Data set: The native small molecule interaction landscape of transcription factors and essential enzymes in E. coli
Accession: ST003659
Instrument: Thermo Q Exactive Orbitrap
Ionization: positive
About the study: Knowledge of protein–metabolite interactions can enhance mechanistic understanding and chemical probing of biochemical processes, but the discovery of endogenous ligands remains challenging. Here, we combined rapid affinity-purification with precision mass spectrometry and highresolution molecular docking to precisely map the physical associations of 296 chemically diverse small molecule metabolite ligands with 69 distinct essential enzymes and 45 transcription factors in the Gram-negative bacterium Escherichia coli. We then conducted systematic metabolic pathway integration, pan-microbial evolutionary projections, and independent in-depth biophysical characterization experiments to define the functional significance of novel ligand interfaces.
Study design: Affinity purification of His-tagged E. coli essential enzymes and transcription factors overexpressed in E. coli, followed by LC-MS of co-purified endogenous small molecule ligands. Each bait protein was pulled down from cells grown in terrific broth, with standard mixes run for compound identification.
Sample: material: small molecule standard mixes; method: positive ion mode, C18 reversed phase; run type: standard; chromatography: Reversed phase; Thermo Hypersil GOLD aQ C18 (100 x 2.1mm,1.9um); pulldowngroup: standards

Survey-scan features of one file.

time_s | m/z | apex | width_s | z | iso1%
249 | 279.232 | 6.3e4 | 14 | - | -
249 | 181.049 | 5.9e4 | 6 | - | -
249 | 395.242 | 5.8e4 | 18 | - | -
249 | 239.201 | 5.0e4 | 9 | - | -
249 | 177.091 | 4.8e4 | 21 | - | -
249 | 218.995 | 4.6e4 | 13 | - | -
249 | 467.263 | 4.3e4 | 11 | - | -
250 | 623.260 | 2.1e5 | 4 | - | -
250 | 388.057 | 2.0e5 | 4 | - | -
250 | 307.190 | 1.2e5 | 27 | - | -
250 | 279.159 | 7.4e4 | 21 | - | -
250 | 353.232 | 7.2e4 | 16 | - | -
250 | 326.296 | 7.1e4 | 17 | - | -
250 | 299.222 | 6.5e4 | 6 | - | -
250 | 265.216 | 6.1e4 | 5 | - | -
250 | 205.122 | 5.5e4 | 91 | - | -
250 | 451.268 | 4.9e4 | 8 | - | -
250 | 337.238 | 4.8e4 | 7 | - | -
250 | 281.248 | 4.4e4 | 11 | - | -
251 | 317.172 | 2.9e5 | 4 | - | -
251 | 319.135 | 2.5e5 | 4 | - | -
251 | 333.114 | 2.5e5 | 4 | - | -
251 | 221.117 | 2.3e5 | 6 | - | -
251 | 367.120 | 2.1e5 | 12 | - | -
251 | 191.179 | 1.4e5 | 5 | - | -
251 | 485.238 | 8.8e4 | 6 | - | -
251 | 337.200 | 7.6e4 | 44 | - | -
251 | 297.206 | 7.5e4 | 31 | - | -
251 | 175.112 | 7.1e4 | 31 | - | -
252 | 477.121 | 1.2e5 | 10 | - | -
252 | 217.122 | 1.2e5 | 8 | - | -
252 | 327.125 | 1.0e5 | 4 | - | -
252 | 357.136 | 8.5e4 | 19 | - | -
252 | 321.205 | 6.9e4 | 33 | - | -
253 | 355.119 | 1.7e5 | 7 | - | -
253 | 583.255 | 1.6e5 | 7 | - | -
253 | 377.265 | 1.5e5 | 6 | - | -
253 | 315.300 | 1.4e5 | 10 | - | -
253 | 284.129 | 1.1e5 | 12 | - | -
253 | 258.149 | 9.5e4 | 5 | - | -
253 | 230.248 | 9.3e4 | 7 | - | -
253 | 185.096 | 6.4e4 | 5 | - | -
253 | 185.005 | 6.1e4 | 5 | - | -
253 | 165.051 | 5.8e4 | 5 | - | -
253 | 237.960 | 4.7e4 | 37 | - | -
253 | 192.174 | 4.0e4 | 7 | - | -
254 | 344.196 | 3.3e5 | 6 | - | -
254 | 404.079 | 3.1e5 | 4 | - | -
254 | 370.095 | 2.9e5 | 4 | 1 | 24
254 | 696.144 | 2.9e5 | 5 | 1 | 35
254 | 384.072 | 2.8e5 | 4 | - | -
254 | 159.044 | 2.5e5 | 4 | - | -
254 | 481.400 | 2.5e5 | 7 | 1 | 30
254 | 427.072 | 2.5e5 | 5 | 1 | 27
254 | 531.998 | 2.4e5 | 4 | - | -
254 | 418.094 | 2.3e5 | 4 | - | -
254 | 655.231 | 2.2e5 | 4 | - | -
254 | 464.082 | 1.9e5 | 5 | - | -
254 | 376.039 | 1.7e5 | 4 | - | -
254 | 281.083 | 1.5e5 | 6 | - | -
254 | 215.107 | 1.4e5 | 4 | - | -
254 | 218.117 | 1.3e5 | 6 | - | -
254 | 310.162 | 9.9e4 | 5 | - | -
254 | 516.025 | 9.1e4 | 4 | - | -
254 | 332.149 | 8.7e4 | 8 | - | -
254 | 393.226 | 6.4e4 | 34 | - | -
254 | 378.149 | 6.2e4 | 4 | - | -
254 | 519.240 | 5.1e4 | 10 | - | -
254 | 192.972 | 4.3e4 | 34 | - | -
254 | 331.121 | 2.9e5 | 7 | 1 | 22
254 | 302.138 | 2.7e5 | 9 | 1 | 33
254 | 299.094 | 2.4e5 | 6 | - | -
254 | 273.206 | 2.3e5 | 6 | - | -
254 | 267.156 | 2.1e5 | 7 | - | -
254 | 324.099 | 1.8e5 | 6 | - | -
254 | 291.195 | 1.7e5 | 10 | - | -
254 | 313.110 | 1.7e5 | 7 | - | -
254 | 313.237 | 1.4e5 | 10 | - | -
254 | 163.148 | 1.2e5 | 7 | - | -
254 | 443.264 | 1.2e5 | 4 | - | -
254 | 227.164 | 1.1e5 | 6 | - | -
254 | 349.199 | 1.1e5 | 12 | - | -
254 | 241.179 | 9.3e4 | 7 | - | -
254 | 313.201 | 9.2e4 | 21 | - | -
254 | 236.833 | 7.9e4 | 4 | - | -
254 | 311.167 | 7.7e4 | 21 | - | -
254 | 387.264 | 6.5e4 | 5 | - | -
254 | 407.242 | 6.3e4 | 39 | - | -
254 | 660.307 | 3.0e4 | 8 | - | -
255 | 395.115 | 2.6e5 | 6 | - | -
255 | 363.177 | 1.9e5 | 4 | - | -
255 | 173.132 | 5.4e4 | 9 | - | -
256 | 460.288 | 1.4e5 | 5 | 1 | 45
256 | 263.200 | 1.0e5 | 14 | - | -
256 | 197.154 | 9.5e4 | 40 | - | -
256 | 371.152 | 9.1e4 | 11 | - | -
256 | 185.201 | 8.7e4 | 5 | - | -
256 | 309.169 | 5.2e4 | 57 | - | -
256 | 339.199 | 4.7e4 | 16 | - | -
256 | 429.249 | 4.4e4 | 37 | - | -
